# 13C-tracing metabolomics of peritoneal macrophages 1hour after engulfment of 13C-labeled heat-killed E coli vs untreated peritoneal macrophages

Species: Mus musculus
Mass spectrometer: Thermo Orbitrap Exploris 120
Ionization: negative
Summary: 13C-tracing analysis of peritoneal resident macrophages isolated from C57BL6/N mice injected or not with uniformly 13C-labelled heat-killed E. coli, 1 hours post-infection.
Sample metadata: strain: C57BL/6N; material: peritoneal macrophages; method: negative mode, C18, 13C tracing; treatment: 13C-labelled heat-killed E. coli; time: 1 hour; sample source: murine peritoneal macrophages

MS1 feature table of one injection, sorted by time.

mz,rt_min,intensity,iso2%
722.470,2.25,1.4e5,-
849.538,2.26,5.4e5,-
792.555,2.26,4.9e5,-
805.503,2.26,4.5e5,-
709.965,2.26,3.2e5,-
424.274,2.26,3.0e5,-
820.605,2.26,2.8e5,-
353.270,2.26,2.4e5,-
547.422,2.26,2.4e5,-
439.256,2.26,2.2e5,-
87.617,2.26,2.1e5,-
243.087,2.26,2.1e5,-
199.098,2.26,2.0e5,-
730.539,2.26,1.5e5,-
353.215,2.26,1.4e5,-
799.523,2.26,9.1e5,-
88.167,2.26,5.4e5,-
805.579,2.26,2.4e5,-
88.279,2.26,2.3e5,-
389.255,2.26,1.6e5,-
855.502,2.26,1.5e5,-
441.323,2.26,1.2e5,-
359.171,2.26,1.2e5,-
197.155,2.27,9.0e5,-
764.549,2.27,8.3e5,-
717.527,2.27,6.8e5,-
535.403,2.27,6.0e5,-
527.450,2.27,2.8e5,-
93.725,2.27,2.7e5,-
332.174,2.27,2.4e5,-
614.358,2.27,5.7e5,-
838.560,2.27,5.4e5,-
371.280,2.27,4.1e5,-
726.544,2.27,3.9e5,-
618.485,2.27,3.5e5,-
438.253,2.27,2.3e5,-
613.032,2.27,2.0e5,-
703.599,2.27,2.0e5,-
355.249,2.27,1.7e5,-
203.093,2.27,1.6e5,-
762.538,2.28,2.4e5,-
375.281,2.28,1.9e5,-
269.249,2.28,1.8e5,-
343.212,2.28,1.6e5,-
596.348,2.28,1.8e5,-
339.207,2.28,1.4e5,-
96.615,2.28,8.3e5,-
355.286,2.28,4.7e5,-
96.727,2.28,3.9e5,-
822.559,2.28,3.6e5,-
734.498,2.28,3.0e5,-
790.597,2.28,2.8e5,-
814.559,2.28,2.7e5,-
83.025,2.28,2.2e5,-
820.499,2.28,2.1e5,-
738.629,2.28,1.8e5,-
723.497,2.28,1.6e5,-
787.532,2.29,9.8e5,-
837.548,2.29,8.3e5,-
199.170,2.29,6.4e5,-
627.539,2.29,6.1e5,-
233.155,2.29,5.9e5,-
299.259,2.29,5.8e5,-
491.360,2.29,5.3e5,-
603.448,2.29,3.5e5,-
858.521,2.29,2.3e5,-
709.463,2.29,2.1e5,-
526.203,2.29,2.1e5,-
735.619,2.29,1.8e5,-
79.957,2.29,6.8e5,-
413.291,2.29,2.2e5,-
227.015,2.29,2.0e5,-
333.220,2.29,1.8e5,-
221.082,2.29,1.6e5,-
538.377,2.29,1.3e5,-
905.540,2.29,1.1e5,-
129.056,2.30,7.2e5,-
751.548,2.30,5.4e5,-
389.335,2.30,3.1e5,-
224.866,2.30,2.4e5,-
257.140,2.30,1.9e5,-
409.262,2.30,1.6e5,-
110.976,2.30,1.4e5,-
239.060,2.30,1.3e5,-
285.244,2.30,6.0e5,-
157.051,2.30,4.9e5,-
701.532,2.30,4.1e5,-
738.541,2.30,2.0e5,-
738.507,2.30,1.9e5,-
353.216,2.30,1.3e5,-
85.501,2.31,4.8e5,-
775.524,2.31,4.1e5,-
330.292,2.31,3.0e5,-
342.173,2.31,2.8e5,-
472.258,2.31,2.2e5,-
217.108,2.31,2.0e5,-
143.902,2.31,7.0e5,-
423.074,2.31,6.3e5,-
505.375,2.31,6.1e5,-
166.040,2.31,5.4e5,-
167.038,2.31,3.5e5,-
425.071,2.31,2.9e5,-
781.502,2.31,2.3e5,-
118.016,2.31,2.0e5,-
799.523,2.32,3.0e5,-
175.874,2.32,2.6e5,-
809.557,2.32,2.5e5,-
315.145,2.32,1.9e5,-
88.167,2.32,1.9e5,-
851.554,2.32,4.5e5,-
762.520,2.32,2.5e5,-
392.284,2.32,2.5e5,-
703.598,2.32,1.9e5,-
843.595,2.32,1.8e5,-
602.483,2.32,9.6e5,-
79.957,2.32,8.0e5,-
93.949,2.32,3.5e5,-
798.559,2.32,3.4e5,-
807.518,2.32,2.9e5,-
837.578,2.32,2.4e5,-
171.066,2.32,2.2e5,-
615.361,2.32,2.0e5,-
113.061,2.32,1.5e5,-
94.060,2.32,1.3e5,-
919.444,2.33,9.5e5,20
907.534,2.33,8.9e5,-
91.281,2.33,6.5e5,-
204.881,2.33,4.2e5,-
740.523,2.33,4.1e5,-
839.563,2.33,2.9e5,-
203.056,2.33,2.6e5,-
385.296,2.33,2.2e5,-
403.138,2.33,1.8e5,-
368.193,2.33,1.6e5,-
160.936,2.33,1.5e5,-
93.021,2.33,1.5e5,-
217.854,2.33,1.4e5,-
761.536,2.33,8.1e5,-
768.554,2.33,3.5e5,-
342.173,2.33,3.3e5,-
469.292,2.33,3.2e5,-
822.579,2.33,2.4e5,-
611.329,2.33,2.3e5,-
168.989,2.33,2.2e5,-
229.145,2.33,1.7e5,-
723.497,2.33,1.7e5,-
748.483,2.34,2.5e5,-
594.376,2.34,4.0e5,-
267.144,2.34,2.6e5,-
271.119,2.34,2.1e5,-
501.398,2.34,1.9e5,-
790.597,2.34,1.6e5,-
427.306,2.34,1.5e5,-
525.201,2.35,6.5e5,-
744.547,2.35,3.4e5,-
399.252,2.35,2.8e5,-
481.302,2.35,2.2e5,-
143.035,2.35,2.0e5,-
259.082,2.35,1.8e5,-
215.165,2.35,1.5e5,-
229.181,2.35,1.4e5,-
311.259,2.35,7.9e5,-
87.009,2.35,7.0e5,-
672.498,2.35,2.9e5,-
242.176,2.35,2.0e5,-
203.093,2.35,2.0e5,-
393.312,2.35,1.7e5,-
403.252,2.35,1.3e5,-
211.170,2.36,3.6e5,-
757.502,2.36,2.7e5,-
269.249,2.36,1.6e5,-
148.953,2.36,1.6e5,-
313.275,2.36,3.8e5,-
755.654,2.36,3.1e5,-
466.310,2.36,2.5e5,-
722.973,2.36,2.1e5,-
341.206,2.36,2.1e5,-
173.118,2.36,2.0e5,-
75.009,2.36,1.6e5,-
128.933,2.36,1.2e5,-
88.391,2.37,8.7e5,-
444.245,2.37,6.4e5,-
342.178,2.37,5.9e5,-
521.387,2.37,2.1e5,-
201.113,2.37,2.0e5,-
367.285,2.37,4.7e5,-
876.582,2.37,4.4e5,-
194.049,2.37,1.8e5,-
160.937,2.37,1.6e5,-
250.145,2.37,1.5e5,-
735.476,2.37,1.4e5,-
183.012,2.37,1.3e5,-
895.443,2.37,4.4e5,-
874.576,2.37,3.6e5,-
118.918,2.37,3.6e5,-
85.029,2.37,3.2e5,-
111.929,2.37,3.1e5,-
95.392,2.37,2.7e5,-
251.096,2.37,2.4e5,-
122.976,2.37,2.4e5,-
417.212,2.37,2.1e5,-
674.485,2.37,1.7e5,-
345.168,2.37,1.4e5,-
79.957,2.38,9.1e5,-
95.280,2.38,5.7e5,-
88.614,2.38,2.7e5,-
198.881,2.38,2.2e5,-
824.576,2.38,2.2e5,-
217.854,2.38,1.8e5,-
261.985,2.38,1.6e5,-
308.198,2.38,1.4e5,-
377.300,2.38,5.3e5,-
98.283,2.38,4.9e5,-
299.149,2.38,3.9e5,-
901.594,2.38,3.5e5,-
774.562,2.38,3.1e5,-
899.588,2.38,3.0e5,-
389.288,2.38,2.8e5,-
332.174,2.38,2.6e5,-
734.472,2.38,2.3e5,-
297.280,2.38,2.1e5,-
328.184,2.38,2.1e5,-
309.153,2.38,2.1e5,-
877.569,2.38,2.0e5,-
215.056,2.38,1.8e5,-
745.529,2.38,1.6e5,-
669.299,2.38,1.5e5,-
538.387,2.38,1.4e5,-
803.581,2.39,2.5e5,-
756.518,2.39,2.3e5,-
772.552,2.39,1.8e5,-
307.200,2.39,1.3e5,-
673.563,2.39,4.5e5,-
722.471,2.39,2.6e5,-
842.981,2.39,2.3e5,-
435.260,2.39,1.5e5,-
265.143,2.39,1.3e5,-
719.487,2.40,8.7e5,-
91.394,2.40,4.7e5,-
353.216,2.40,2.0e5,-
840.575,2.40,1.8e5,-
361.187,2.40,4.3e5,-
921.459,2.40,2.8e5,-
607.444,2.40,2.7e5,-
347.171,2.40,1.7e5,-
501.398,2.41,1.6e5,-
155.071,2.41,1.6e5,-
751.524,2.41,4.1e5,-
301.166,2.41,3.7e5,-
747.479,2.41,3.6e5,-
82.834,2.41,3.1e5,-
761.557,2.41,2.4e5,-
113.061,2.41,2.1e5,-
381.260,2.41,2.0e5,-
909.550,2.41,7.8e5,34
392.318,2.41,5.8e5,-
371.317,2.41,3.5e5,-
401.141,2.41,2.5e5,-
379.244,2.41,2.5e5,-
333.220,2.41,1.7e5,-
455.268,2.41,1.6e5,-
375.309,2.41,1.5e5,-
590.268,2.41,1.3e5,-
425.327,2.42,3.2e5,-
793.558,2.42,2.4e5,-
807.503,2.42,2.3e5,-
728.560,2.42,2.2e5,-
749.494,2.42,1.9e5,-
551.363,2.42,1.9e5,-
315.145,2.42,1.7e5,-
160.937,2.42,1.6e5,-
738.629,2.42,1.6e5,-
134.866,2.42,1.6e5,-
526.203,2.42,1.5e5,-
189.077,2.42,1.4e5,-
445.336,2.42,1.4e5,-
169.087,2.42,1.3e5,-
445.239,2.42,9.5e5,-
700.529,2.42,9.0e5,-
166.994,2.42,7.6e5,-
487.419,2.42,2.9e5,-
754.503,2.42,2.7e5,-
501.435,2.42,2.6e5,-
738.541,2.42,2.5e5,-
390.295,2.42,1.8e5,-
805.580,2.42,1.5e5,-
397.254,2.43,4.8e5,-
344.175,2.43,2.7e5,-
389.336,2.43,2.6e5,-
279.164,2.43,2.3e5,-
481.302,2.43,1.7e5,-
405.286,2.43,1.7e5,-
311.259,2.43,1.6e5,-
790.597,2.43,1.5e5,-
243.160,2.43,1.4e5,-
823.581,2.43,1.4e5,-
203.056,2.43,1.3e5,-
85.724,2.43,7.4e5,-
762.536,2.43,2.4e5,-
243.124,2.43,2.2e5,-
763.589,2.43,2.1e5,-
817.503,2.43,1.6e5,-
283.137,2.43,1.2e5,-
79.957,2.44,7.9e5,-
429.214,2.44,5.0e5,-
601.523,2.44,3.2e5,-
809.534,2.44,2.6e5,-
680.550,2.44,2.2e5,-
921.458,2.44,2.0e5,-
217.854,2.44,1.7e5,-
357.247,2.44,1.6e5,-
827.554,2.44,9.8e5,-
269.212,2.44,9.0e5,-
91.394,2.44,4.4e5,-
341.270,2.44,2.0e5,-
473.367,2.44,1.7e5,-
237.100,2.45,4.6e5,-
85.948,2.45,2.8e5,-
734.474,2.45,2.4e5,-
192.881,2.45,2.3e5,-
321.211,2.45,1.7e5,-
265.143,2.45,1.5e5,-
325.275,2.45,1.4e5,-
305.192,2.45,1.3e5,-
225.186,2.45,7.2e5,-
299.202,2.45,2.9e5,-
748.483,2.45,2.8e5,-
307.204,2.45,1.9e5,-
509.349,2.45,1.5e5,-
66.010,2.45,1.3e5,-
871.443,2.46,6.7e5,-
893.555,2.46,4.5e5,-
741.527,2.46,2.5e5,-
417.211,2.46,2.1e5,-
115.004,2.46,1.4e5,-
383.280,2.46,1.3e5,-
377.299,2.46,6.2e5,-
867.539,2.46,5.1e5,-
904.537,2.46,3.8e5,-
536.406,2.46,3.3e5,-
842.591,2.46,2.2e5,-
723.497,2.46,2.0e5,-
611.330,2.46,1.9e5,-
538.388,2.46,1.8e5,-
597.368,2.46,1.7e5,-
393.296,2.46,1.5e5,-
389.255,2.46,1.5e5,-
734.498,2.46,1.4e5,-
655.456,2.46,1.3e5,-
489.362,2.46,1.8e5,-
95.504,2.46,1.8e5,-
257.139,2.46,1.5e5,-
112.052,2.46,1.5e5,-
315.181,2.46,1.3e5,-
820.499,2.47,2.1e5,-
770.505,2.47,2.0e5,-
538.377,2.47,1.9e5,-
328.184,2.47,1.8e5,-
451.325,2.47,1.7e5,-
791.560,2.47,1.5e5,-
760.491,2.47,1.4e5,-
229.145,2.47,1.4e5,-
501.434,2.47,1.1e5,-
227.202,2.47,7.4e5,-
231.087,2.47,3.2e5,-
367.358,2.47,3.0e5,-
703.597,2.47,1.6e5,-
185.155,2.47,1.3e5,-
136.863,2.47,1.3e5,-
450.298,2.47,1.1e5,-
160.937,2.48,2.5e5,-
709.965,2.48,1.9e5,-
411.348,2.48,1.6e5,-
84.009,2.48,1.5e5,-
585.529,2.48,7.0e5,-
371.317,2.48,3.2e5,-
136.965,2.48,1.6e5,-
103.004,2.48,1.4e5,-
178.067,2.48,1.4e5,-
438.253,2.48,1.2e5,-
389.325,2.49,9.7e5,-
819.496,2.49,4.0e5,-
413.327,2.49,2.7e5,-
614.563,2.49,2.1e5,-
763.588,2.49,2.1e5,-
633.459,2.49,1.9e5,-
905.541,2.49,1.5e5,-
460.355,2.49,1.5e5,-
728.524,2.49,1.4e5,-
116.931,2.49,9.4e5,-
871.534,2.49,7.9e5,13
88.615,2.49,3.8e5,-
427.182,2.49,1.6e5,-
467.298,2.49,1.2e5,-
301.217,2.50,6.8e5,-
803.554,2.50,4.8e5,-
203.093,2.50,1.8e5,-
433.336,2.50,1.2e5,-
123.902,2.50,1.1e5,-
526.203,2.50,1.7e5,-
